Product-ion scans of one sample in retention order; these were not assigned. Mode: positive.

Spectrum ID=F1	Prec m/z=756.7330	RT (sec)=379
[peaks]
184.0729 100
$$$$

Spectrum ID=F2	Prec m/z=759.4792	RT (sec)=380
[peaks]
86.0981 3
125.0000 8
184.0732 100
184.8643 4
184.9598 7
185.0754 31
497.3413 3
757.1395 17
$$$$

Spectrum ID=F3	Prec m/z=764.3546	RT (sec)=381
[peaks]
184.0735 15
185.0764 4
579.5328 32
623.5023 100
759.5706 10
$$$$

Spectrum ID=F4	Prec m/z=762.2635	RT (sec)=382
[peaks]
184.0728 100
185.0758 42
186.0772 38
187.0805 8
760.1355 4
$$$$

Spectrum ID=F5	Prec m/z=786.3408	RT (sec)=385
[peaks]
124.9995 3
184.0731 100
185.0760 31
186.0775 12
782.5667 4
784.0682 6
$$$$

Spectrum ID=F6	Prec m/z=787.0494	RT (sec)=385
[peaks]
184.0735 100
185.0762 27
186.0773 13
$$$$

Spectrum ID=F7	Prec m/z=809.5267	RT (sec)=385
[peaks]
125.0001 5
184.0735 100
184.9609 4
185.0760 27
806.9927 13
$$$$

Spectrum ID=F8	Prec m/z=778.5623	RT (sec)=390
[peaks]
184.0727 8
575.5004 100
579.5316 24
637.5167 24
716.5211 42
758.5682 5
778.5583 43
$$$$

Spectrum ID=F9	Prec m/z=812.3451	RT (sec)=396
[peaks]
184.0733 100
185.0759 23
186.0773 8
809.5840 17
810.0045 4
$$$$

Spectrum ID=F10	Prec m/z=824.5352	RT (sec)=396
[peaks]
184.0728 32
185.0757 7
186.0774 3
766.5712 3
811.6003 7
812.6027 100
$$$$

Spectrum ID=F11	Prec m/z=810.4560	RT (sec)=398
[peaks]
125.0001 4
184.0732 100
184.9603 3
185.0756 15
186.0774 5
807.9996 13
$$$$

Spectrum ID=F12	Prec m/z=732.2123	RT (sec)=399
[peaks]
184.0730 100
185.0764 9
$$$$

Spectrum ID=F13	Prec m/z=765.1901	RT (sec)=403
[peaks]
125.0005 6
184.0733 100
185.0755 7
186.0775 6
496.3404 4
504.3451 3
580.5369 6
760.5826 52
$$$$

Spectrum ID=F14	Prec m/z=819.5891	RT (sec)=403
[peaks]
184.0728 90
185.0761 13
186.0778 4
580.5389 6
636.5347 3
678.5560 4
760.5851 23
761.5855 100
764.5959 37
765.5466 6
765.5986 49
$$$$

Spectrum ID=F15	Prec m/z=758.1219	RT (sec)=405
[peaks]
184.0733 100
744.5873 49
$$$$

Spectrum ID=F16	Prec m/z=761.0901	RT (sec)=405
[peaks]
86.0980 5
125.0001 12
184.0730 100
184.8592 7
184.9594 8
185.0745 19
496.3376 4
758.1505 7
759.1483 10
$$$$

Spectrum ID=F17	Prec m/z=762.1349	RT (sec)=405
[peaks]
125.0002 5
184.0734 100
185.0762 32
186.0779 9
760.1442 4
$$$$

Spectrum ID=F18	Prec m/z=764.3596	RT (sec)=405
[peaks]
125.0001 4
184.0733 100
185.0761 40
186.0773 30
187.0806 6
579.5345 9
761.5839 11
762.5894 33
$$$$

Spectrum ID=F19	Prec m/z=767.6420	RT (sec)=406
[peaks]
184.0731 53
185.0766 6
186.0786 5
626.5213 38
627.5274 6
760.5829 3
763.5915 9
764.5945 100
$$$$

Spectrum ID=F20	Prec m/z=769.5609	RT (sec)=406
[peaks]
184.0732 73
185.0756 7
626.5202 4
628.5370 7
760.5829 100
761.5864 96
762.5872 14
767.5636 7
$$$$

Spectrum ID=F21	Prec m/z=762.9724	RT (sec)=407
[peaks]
124.9996 4
184.0732 100
185.0761 35
186.0774 15
734.5653 5
760.1448 3
$$$$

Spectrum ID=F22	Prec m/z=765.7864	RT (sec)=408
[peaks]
124.9991 4
184.0729 90
185.0759 32
186.0770 20
187.0801 4
580.5358 10
625.5153 20
762.5854 100
763.5880 30
$$$$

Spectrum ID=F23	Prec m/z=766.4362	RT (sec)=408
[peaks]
184.0723 27
339.2866 4
580.5362 6
581.5356 4
625.5156 100
762.5885 8
$$$$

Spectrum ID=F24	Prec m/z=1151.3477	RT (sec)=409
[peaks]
184.0722 59
578.5245 4
600.5029 6
724.4932 6
760.5809 41
761.5897 12
782.5632 45
783.5685 79
783.6288 100
784.5735 6
$$$$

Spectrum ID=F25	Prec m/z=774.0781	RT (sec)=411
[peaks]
184.0726 100
185.0753 15
383.2583 10
385.2771 16
390.2737 9
625.5191 23
626.5162 33
633.5169 7
760.5746 6
762.5883 6
763.5905 74
766.5571 35
767.5701 60
$$$$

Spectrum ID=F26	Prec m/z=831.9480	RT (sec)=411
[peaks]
146.9826 5
184.0727 75
185.0766 7
385.2716 4
627.5334 9
649.5148 92
763.5929 3
767.5646 5
773.5060 100
773.5891 25
774.5944 52
786.5916 3
810.5957 64
811.6028 71
812.6065 23
829.8946 3
$$$$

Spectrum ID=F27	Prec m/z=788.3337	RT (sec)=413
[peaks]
124.9997 3
184.0730 100
185.0759 30
186.0774 10
786.0756 6
$$$$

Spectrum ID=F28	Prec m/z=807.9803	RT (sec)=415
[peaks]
184.0727 75
185.0762 5
625.5139 8
749.5051 10
786.5964 78
787.6002 100
788.6017 35
$$$$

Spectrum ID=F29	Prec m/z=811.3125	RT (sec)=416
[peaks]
125.0002 6
184.0735 100
184.9609 5
185.0759 23
809.0043 14
$$$$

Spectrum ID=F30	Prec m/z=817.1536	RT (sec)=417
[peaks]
125.0001 3
184.0733 75
185.0760 17
506.3578 4
810.5938 4
811.6000 100
$$$$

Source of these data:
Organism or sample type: Mus musculus
Preparation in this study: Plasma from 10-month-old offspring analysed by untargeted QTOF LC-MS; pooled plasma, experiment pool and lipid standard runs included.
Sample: time: 10 months; treatment: maternal control diet, no BPA; material: plasma
Dataset: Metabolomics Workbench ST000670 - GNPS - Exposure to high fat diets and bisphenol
